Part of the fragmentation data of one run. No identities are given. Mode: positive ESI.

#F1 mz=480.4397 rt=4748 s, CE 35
#m/e,intensity
463.3228,1.000
462.2619,0.641
456.2113,0.036
444.4894,0.046
434.2578,0.106
432.0957,0.121
429.3156,0.041
423.4481,0.061
421.4471,0.068
418.3399,0.092
417.1295,0.082
398.1309,0.036
393.2004,0.040
391.9623,0.206
386.2736,0.071
379.3072,0.038
378.4098,0.061
350.3041,0.069
337.1051,0.047
323.1445,0.079
317.8793,0.036
310.0656,0.058
305.3806,0.099
303.9757,0.043
280.1888,0.085
279.1251,0.112
277.0447,0.115
275.3023,0.063
269.0612,0.037
255.0882,0.064
247.2609,0.050
208.9082,0.060
194.9088,0.061
175.1348,0.049
167.1145,0.066
151.8475,0.069

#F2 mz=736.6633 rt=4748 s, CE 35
#m/e,intensity
728.3859,0.152
719.3149,1.000
718.2791,0.386
710.3455,0.280
701.1935,0.347
700.3352,0.259
690.2738,0.292
687.3706,0.255
677.9690,0.114
676.3401,0.188
672.1457,0.101
642.1696,0.108
637.3692,0.145
634.3242,0.196
613.5901,0.109
611.1884,0.211
607.2884,0.108
587.9532,0.192
584.9453,0.255
551.3073,0.195
517.4974,0.252
488.6751,0.164
410.3798,0.139
407.1711,0.156
406.1503,0.101
403.1946,0.201
398.3416,0.106
397.1786,0.177
391.9927,0.171
380.2577,0.280
355.2640,0.117
335.1121,0.201
309.0471,0.262
279.0555,0.185
220.0957,0.124
208.7588,0.242

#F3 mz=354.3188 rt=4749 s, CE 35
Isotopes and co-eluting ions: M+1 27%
#m/e,intensity
337.4131,0.049
336.2947,0.884
331.1512,0.338
326.3882,0.057
318.2535,0.035
313.1973,1.000
296.1584,0.032
295.2357,0.071

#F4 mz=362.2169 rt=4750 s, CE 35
#m/e,intensity
359.0461,0.052
349.8777,0.140
345.0804,0.573
344.3700,1.000
342.8127,0.052
331.0540,0.117
328.2391,0.074
326.9282,0.116
326.1627,0.112
321.1227,0.453
318.8433,0.092
316.9750,0.069
312.6888,0.040
300.2860,0.081
299.0355,0.048
297.2977,0.103
288.2071,0.159
284.9856,0.135
282.0311,0.055
270.2000,0.097
268.0870,0.041
264.3293,0.104
255.3148,0.084
236.1483,0.037
234.2094,0.059
231.8879,0.046
225.0057,0.044
223.0452,0.040
216.9817,0.070
215.0068,0.054
201.0514,0.044
179.0231,0.067
165.2075,0.040
155.0173,0.040
122.9619,0.044
114.9390,0.037

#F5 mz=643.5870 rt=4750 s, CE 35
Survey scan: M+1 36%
#m/e,intensity
625.5153,1.000
606.5905,0.140
602.1136,0.248
598.6283,0.091
593.3027,0.086
589.3159,0.210
583.6017,0.148
569.2889,0.350
557.4168,0.320
555.3525,0.099
549.2695,0.133
541.3315,0.089
529.4600,0.085
523.3306,0.128
513.4318,0.148
483.1027,0.096
455.2999,0.084
439.2752,0.158
422.8176,0.140
407.2502,0.100
405.1585,0.152
383.3210,0.087
381.2337,0.270
375.0121,0.089
338.9269,0.135
327.0478,0.189
323.3795,0.274
322.2647,0.123
295.2863,0.178
293.1543,0.183
291.3352,0.100
279.0501,0.175
249.2487,0.156
237.0892,0.235
232.9380,0.097
209.2211,0.239

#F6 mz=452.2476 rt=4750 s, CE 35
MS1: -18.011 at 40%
#m/e,intensity
434.2977,1.000
421.3873,0.033
416.3227,0.075
415.4230,0.104
414.1838,0.143
411.2246,0.032
407.7747,0.056
406.3203,0.142
403.3674,0.034
396.3727,0.066
395.3784,0.036
394.4390,0.174
392.3852,0.222
390.2765,0.077
389.1956,0.040
385.3707,0.036
384.4237,0.038
381.3913,0.100
378.3577,0.229
367.1055,0.076
354.3188,0.051
349.1902,0.050
337.2041,0.046
336.0042,0.032
319.1545,0.046
296.1898,0.069
282.1636,0.036
280.1959,0.052
223.8673,0.036
219.0632,0.046
172.8055,0.086
157.1776,0.044

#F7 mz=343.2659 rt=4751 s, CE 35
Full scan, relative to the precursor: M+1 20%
#m/e,intensity
325.2503,1.000
307.3825,0.034

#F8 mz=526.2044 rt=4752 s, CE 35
#m/e,intensity
517.3354,0.137
509.3058,0.500
508.3591,0.204
507.5120,1.000
495.4295,0.161
481.9957,0.141
477.3740,0.363
472.4284,0.097
468.4786,0.088
467.3143,0.094
465.1501,0.080
452.5172,0.104
449.2339,0.073
441.2378,0.089
438.3750,0.129
429.9113,0.159
421.4473,0.161
409.7131,0.144
404.4108,0.128
393.2479,0.089
351.1384,0.110
337.3191,0.079
324.3187,0.082
323.3167,0.107
322.2458,0.072
306.1311,0.097
293.0577,0.148
281.3185,0.111
278.9736,0.087
267.0192,0.085
254.2528,0.059
252.0899,0.102
223.0253,0.066
183.0904,0.151
181.1284,0.138
165.0500,0.123

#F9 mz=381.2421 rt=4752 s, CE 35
#m/e,intensity
363.2171,1.000
323.2163,0.058
293.2617,0.079
223.1255,0.039
208.9676,0.045

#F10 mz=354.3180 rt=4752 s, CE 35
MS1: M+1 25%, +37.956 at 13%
#m/e,intensity
336.2990,0.724
331.0567,0.476
326.3958,0.044
313.2313,1.000
295.2637,0.056

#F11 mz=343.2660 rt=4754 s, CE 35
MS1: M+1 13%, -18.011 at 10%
#m/e,intensity
325.2277,1.000
307.3551,0.035

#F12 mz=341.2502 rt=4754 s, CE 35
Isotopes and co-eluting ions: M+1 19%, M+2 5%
#m/e,intensity
323.2578,1.000
247.2016,0.048
135.1163,0.034
121.0732,0.032

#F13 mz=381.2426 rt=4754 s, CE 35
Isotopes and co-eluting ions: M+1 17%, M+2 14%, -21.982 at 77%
#m/e,intensity
363.2503,1.000
323.1967,0.038
320.9830,0.068
293.1436,0.045
193.0310,0.031

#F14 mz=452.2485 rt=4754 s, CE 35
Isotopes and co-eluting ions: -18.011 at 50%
#m/e,intensity
443.3911,0.221
442.7185,0.136
436.3928,0.073
435.1255,0.223
434.3263,1.000
420.4724,0.043
416.1296,0.460
410.9682,0.234
408.1906,0.083
406.3875,0.098
399.1112,0.068
398.1137,0.087
395.0026,0.073
393.2977,0.085
392.4229,0.174
391.3330,0.082
383.4710,0.053
376.2758,0.082
366.4401,0.131
365.1483,0.061
363.2557,0.047
362.3633,0.108
351.3053,0.067
338.3939,0.076
334.0630,0.126
303.2735,0.109
295.2540,0.079
270.1927,0.124
265.2193,0.050
263.1297,0.119
235.9983,0.099
207.9871,0.047
205.2193,0.061
196.1701,0.097
150.9610,0.105
140.8959,0.076

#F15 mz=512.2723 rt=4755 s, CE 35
#m/e,intensity
496.9456,0.423
495.4319,1.000
494.2189,0.874
477.2174,0.419
476.3967,0.581
471.4081,0.417
468.1317,0.376
466.4196,0.636
463.2626,0.270
455.3945,0.294
452.2697,0.260
451.4218,0.558
450.4737,0.351
445.0191,0.217
443.1148,0.270
440.5107,0.244
438.3871,0.265
434.9816,0.227
434.1718,0.367
431.1310,0.203
429.8077,0.332
424.4244,0.352
402.2578,0.378
393.2767,0.404
381.2883,0.295
380.3615,0.347
363.3264,0.208
354.2626,0.323
339.2821,0.366
333.9348,0.208
323.7491,0.265
317.3010,0.381
303.1728,0.208
282.1263,0.254
223.0079,0.261
154.0438,0.261

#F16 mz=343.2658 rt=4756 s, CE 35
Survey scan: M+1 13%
#m/e,intensity
325.2067,1.000

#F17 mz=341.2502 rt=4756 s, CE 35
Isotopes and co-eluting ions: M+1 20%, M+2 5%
#m/e,intensity
323.1839,1.000
247.2891,0.046
135.0738,0.038
121.0509,0.031

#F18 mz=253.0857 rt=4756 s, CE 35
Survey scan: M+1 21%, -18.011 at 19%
#m/e,intensity
239.0078,0.030
238.0286,0.130
235.1313,0.411
225.2749,0.092
217.1783,0.081
211.1778,0.065
206.9325,0.037
206.1605,0.057
197.0900,0.073
193.0299,0.052
185.0308,0.056
179.1139,0.075
176.9982,0.047
151.8103,0.041
151.0087,1.000
147.1394,0.040
144.8726,0.049
129.0061,0.097
94.9967,0.070

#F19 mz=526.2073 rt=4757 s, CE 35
#m/e,intensity
516.4571,0.129
509.2571,0.186
508.2690,0.893
507.3048,1.000
504.8787,0.518
491.3663,0.196
490.3994,0.182
486.0388,0.203
480.1962,0.293
468.2568,0.371
466.3388,0.356
452.2574,0.320
438.3848,0.731
432.5007,0.339
424.4702,0.513
415.3969,0.147
411.3583,0.217
408.2495,0.261
398.1721,0.134
386.1365,0.118
383.8245,0.173
382.3895,0.157
366.3989,0.209
353.3374,0.262
350.0977,0.268
348.2474,0.180
322.2787,0.134
306.8771,0.209
300.2357,0.153
271.3056,0.127
266.2966,0.218
255.1676,0.153
237.1000,0.159
233.8943,0.179
206.9485,0.144
171.1241,0.147

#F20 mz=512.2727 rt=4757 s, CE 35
#m/e,intensity
495.3082,0.422
494.5499,0.112
493.8914,1.000
489.0655,0.144
488.3679,0.154
481.2343,0.189
471.1780,0.267
468.4827,0.260
467.4788,0.179
466.1393,0.218
463.2070,0.490
459.1975,0.116
453.8853,0.160
452.7371,0.125
450.0531,0.101
438.9971,0.125
423.3914,0.083
421.2450,0.104
406.9991,0.192
392.1461,0.092
388.2894,0.121
385.0359,0.207
364.2220,0.148
360.2575,0.226
349.3040,0.113
338.2120,0.095
330.0771,0.092
327.1390,0.098
296.7378,0.275
281.2493,0.080
258.0737,0.110
237.2946,0.092
233.2140,0.095
224.8857,0.225
192.8297,0.084
178.9938,0.085

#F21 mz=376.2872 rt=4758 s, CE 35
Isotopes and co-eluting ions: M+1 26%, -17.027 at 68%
#m/e,intensity
359.2570,0.164
358.3252,0.436
348.3841,0.040
345.2379,0.041
341.2398,0.116
328.3681,0.252
327.3749,1.000
305.9720,0.031
302.2138,0.036
288.2708,0.034
270.0544,0.050
264.3320,0.044
246.9247,0.030
239.2803,0.039
215.1153,0.042
180.9081,0.044
123.1584,0.047

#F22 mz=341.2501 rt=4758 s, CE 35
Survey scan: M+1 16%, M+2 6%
#m/e,intensity
323.2444,1.000
305.3060,0.032
247.2251,0.056
135.1253,0.036
121.0778,0.037

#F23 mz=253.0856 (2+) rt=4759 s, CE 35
#m/e,intensity
238.0921,0.132
235.1089,0.409
234.2646,0.057
225.3041,0.108
217.1419,0.113
211.2376,0.057
207.0182,0.039
199.2216,0.043
197.1204,0.147
195.0104,0.034
193.1114,0.045
183.1056,0.092
150.9392,1.000
129.0085,0.105
123.1004,0.077
111.1011,0.035
109.0786,0.033
104.8426,0.035

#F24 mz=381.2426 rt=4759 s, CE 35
#m/e,intensity
363.2950,1.000
323.2618,0.036
293.2020,0.053

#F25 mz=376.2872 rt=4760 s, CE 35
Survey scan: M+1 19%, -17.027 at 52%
#m/e,intensity
373.3408,0.043
360.7694,0.041
359.3216,0.295
357.4253,0.603
348.1527,0.038
344.6615,0.069
341.3863,0.196
338.1809,0.065
328.2473,0.478
327.2900,1.000
320.3018,0.031
271.0983,0.033
233.8417,0.046
222.0148,0.036
197.0386,0.038
169.0360,0.042
152.9720,0.050
123.0634,0.123
121.8966,0.037
113.0555,0.033

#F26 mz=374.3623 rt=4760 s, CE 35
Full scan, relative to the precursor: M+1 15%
#m/e,intensity
356.3868,1.000
339.0247,0.037
338.3843,0.105
312.3713,0.066
122.0183,0.082

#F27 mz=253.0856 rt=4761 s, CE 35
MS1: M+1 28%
#m/e,intensity
238.0708,0.192
235.0774,0.460
225.1770,0.164
217.0713,0.115
211.1943,0.040
199.2115,0.031
197.1119,0.099
195.1945,0.099
193.0133,0.076
191.0391,0.032
179.1808,0.053
177.0365,0.047
174.9288,0.043
165.1237,0.034
151.9268,0.035
150.9720,1.000
135.0099,0.089
132.9437,0.048
128.9331,0.110
123.1139,0.041
103.0377,0.032

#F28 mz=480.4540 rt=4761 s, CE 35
#m/e,intensity
470.4579,0.103
463.2560,1.000
462.2845,0.927
452.4818,0.248
445.0292,0.172
437.4019,0.069
434.4125,0.310
433.6771,0.254
431.0130,0.111
428.9182,0.124
427.2039,0.085
424.2630,0.084
420.1289,0.314
416.8898,0.202
406.4152,0.101
404.3866,0.100
394.3123,0.106
393.0030,0.172
392.2192,0.283
391.2816,0.161
381.8026,0.079
366.2468,0.071
352.2651,0.165
347.8840,0.091
333.2069,0.141
308.3517,0.085
294.2460,0.111
279.0839,0.157
264.2569,0.220
250.2824,0.181
244.0764,0.069
240.1434,0.094
210.9675,0.073
203.2138,0.080
169.0055,0.238
151.1638,0.113

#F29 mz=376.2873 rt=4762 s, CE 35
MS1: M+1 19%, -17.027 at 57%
#m/e,intensity
367.7898,0.079
359.1125,0.200
358.3779,0.657
357.4096,1.000
341.2163,0.529
340.3296,0.206
326.8437,0.322
322.9786,0.127
317.2844,0.068
303.3300,0.035
302.1470,0.086
295.1019,0.173
283.7968,0.048
276.3433,0.047
267.2997,0.066
256.9023,0.041
247.1767,0.043
240.8943,0.035
237.1771,0.109
235.0084,0.035
221.0496,0.066
209.2114,0.051
198.0431,0.048
182.1730,0.064
168.9724,0.104
141.0053,0.061
123.9983,0.032
118.9192,0.030

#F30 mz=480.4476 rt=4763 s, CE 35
#m/e,intensity
463.4107,0.643
462.4450,1.000
449.3684,0.086
445.0042,0.138
444.0757,0.069
437.4117,0.076
435.4523,0.072
427.3095,0.110
424.4581,0.212
422.3581,0.091
421.3051,0.068
420.4023,0.288
419.3100,0.102
417.3213,0.322
408.8916,0.061
401.6791,0.055
393.4508,0.161
392.3267,0.225
391.4692,0.138
388.7237,0.114
363.6819,0.080
330.9737,0.064
327.2487,0.088
319.9270,0.134
283.2318,0.104
265.2044,0.105
263.3031,0.063
253.1059,0.071
250.1315,0.074
238.1342,0.111
230.9870,0.091
227.1106,0.046
193.0481,0.065
186.9583,0.084
181.1957,0.126
169.2067,0.095

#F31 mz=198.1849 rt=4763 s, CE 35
#m/e,intensity
181.1559,0.063
180.1902,0.171
163.0105,0.103
156.9571,0.066
142.1740,0.052
139.0205,0.124
138.0233,0.133
135.1557,0.157
128.1567,0.288
125.1227,0.178
123.0386,0.088
121.0999,0.542
114.0313,0.344
110.9989,0.341
108.9351,0.167
107.0075,0.523
100.0089,0.422
96.9282,1.000
96.0182,0.063
94.9471,0.477
92.9763,0.335
91.0783,0.065
85.9985,0.132
85.0748,0.055
82.9514,0.864
80.9670,0.490
78.9719,0.213
71.9974,0.204
71.0683,0.097
68.9907,0.493
66.9754,0.116
57.9553,0.033

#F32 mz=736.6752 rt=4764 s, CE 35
#m/e,intensity
733.7574,0.120
719.4349,0.119
718.8195,1.000
709.1530,0.137
701.6852,0.194
700.6935,0.278
698.8117,0.308
678.6572,0.078
677.6824,0.314
676.5193,0.376
673.3688,0.187
651.6222,0.089
648.1777,0.165
636.5264,0.229
618.4666,0.158
606.4616,0.245
580.4127,0.134
578.3542,0.287
571.4444,0.147
568.2269,0.130
564.3462,0.070
562.6150,0.132
560.8349,0.136
535.5071,0.271
509.1451,0.205
489.3975,0.105
486.3168,0.099
464.3940,0.099
460.2074,0.077
435.1733,0.162
427.1364,0.126
400.8848,0.190
390.0368,0.176
368.9927,0.077
246.8464,0.085
212.9611,0.106

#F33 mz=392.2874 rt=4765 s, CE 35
#m/e,intensity
375.1668,0.213
374.1815,0.571
362.3863,0.060
357.1726,0.227
351.2595,0.042
343.2608,0.302
341.0602,0.105
333.1681,0.038
331.3114,0.083
308.2775,0.085
300.0065,0.070
294.1289,0.052
281.2286,0.054
279.7417,0.115
278.8561,0.247
261.2999,0.064
260.2998,0.084
223.9526,0.072
188.1117,0.033
179.0927,0.046
168.0351,0.131
167.0173,0.208
149.9466,1.000
148.9933,0.972
132.1566,0.031
126.8338,0.069
123.0931,0.057

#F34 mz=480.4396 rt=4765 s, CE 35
#m/e,intensity
463.3803,0.617
462.3789,1.000
445.0795,0.133
438.3083,0.086
437.3267,0.097
436.2430,0.084
434.4616,0.092
429.2917,0.064
427.3987,0.079
425.2627,0.057
422.2647,0.253
421.3817,0.112
420.0589,0.483
405.4270,0.067
404.4097,0.170
392.2510,0.071
389.3531,0.076
380.2581,0.083
378.9799,0.078
366.4403,0.093
349.1815,0.119
335.2585,0.261
333.3966,0.098
320.2165,0.119
310.0085,0.064
298.1632,0.063
280.1815,0.250
264.9755,0.078
254.9976,0.079
249.0156,0.106
239.2720,0.109
233.1259,0.066
225.1944,0.064
221.9587,0.096
211.8858,0.074
207.1271,0.135

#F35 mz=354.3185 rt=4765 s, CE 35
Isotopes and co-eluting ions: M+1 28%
#m/e,intensity
337.2164,0.047
336.1920,1.000
331.0881,0.506
330.4097,0.082
326.3922,0.085
313.2188,0.969
295.2590,0.086
294.3574,0.036

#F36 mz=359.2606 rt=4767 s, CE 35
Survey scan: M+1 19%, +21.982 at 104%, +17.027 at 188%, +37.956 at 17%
#m/e,intensity
342.1602,0.057
341.3288,1.000
313.1909,0.069
265.3148,0.142
255.1575,0.060
251.2756,0.149
123.1372,0.033

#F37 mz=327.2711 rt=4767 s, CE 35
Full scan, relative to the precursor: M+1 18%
#m/e,intensity
311.1769,1.000
309.0901,0.032
301.2812,0.056
297.3264,0.061
293.2868,0.045
288.0413,0.044
266.9460,0.048
255.1415,0.205
252.9967,0.588
251.0515,0.251
232.8846,0.036
213.2008,0.055
196.9530,0.058
187.0687,0.043
183.0513,0.040
181.0557,0.044
176.8986,0.080
175.0004,0.137
137.0059,0.053
111.1448,0.048

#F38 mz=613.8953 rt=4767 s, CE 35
#m/e,intensity
596.0953,0.679
595.3242,1.000
593.5878,0.139
581.2986,0.390
567.7700,0.461
560.3514,0.264
556.2444,0.139
555.4196,0.554
553.3121,0.592
541.9079,0.157
539.3755,0.119
525.4670,0.153
499.5587,0.128
497.3961,0.249
484.2844,0.149
483.6774,0.181
457.2441,0.140
455.5040,0.572
441.2086,0.206
439.3558,0.181
431.2512,0.136
424.1218,0.131
405.8970,0.122
397.2993,0.215
395.3243,0.218
393.1843,0.194
381.3497,0.235
367.2072,0.146
356.0413,0.202
337.3710,0.172
335.2935,0.141
303.1685,0.134
295.2260,0.184
275.8721,0.140
223.2089,0.181
204.1159,0.213

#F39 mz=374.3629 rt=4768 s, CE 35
#m/e,intensity
326.3996,1.000
122.0457,0.053

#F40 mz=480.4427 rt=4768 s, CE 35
#m/e,intensity
462.9120,1.000
462.1278,0.485
445.1425,0.193
444.3787,0.174
442.3185,0.041
434.6984,0.120
423.4644,0.094
422.3910,0.104
421.4752,0.100
420.3006,0.093
401.2813,0.036
396.0797,0.039
392.2175,0.039
385.2169,0.039
383.0511,0.145
381.3709,0.045
376.3019,0.080
374.8733,0.117
365.3751,0.042
341.3645,0.077
336.3358,0.156
335.2073,0.102
325.8216,0.048
323.3264,0.051
321.1776,0.148
302.1158,0.056
295.1872,0.065
293.0643,0.037
280.0417,0.053
222.8107,0.037
194.2273,0.055
190.9696,0.073
182.8136,0.037
173.1360,0.037
164.0843,0.050
143.9327,0.042

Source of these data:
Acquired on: LTQ-FT (Thermo Fisher Scientific)
Sample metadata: blank injection
Data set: LC-MS analysis of parsley
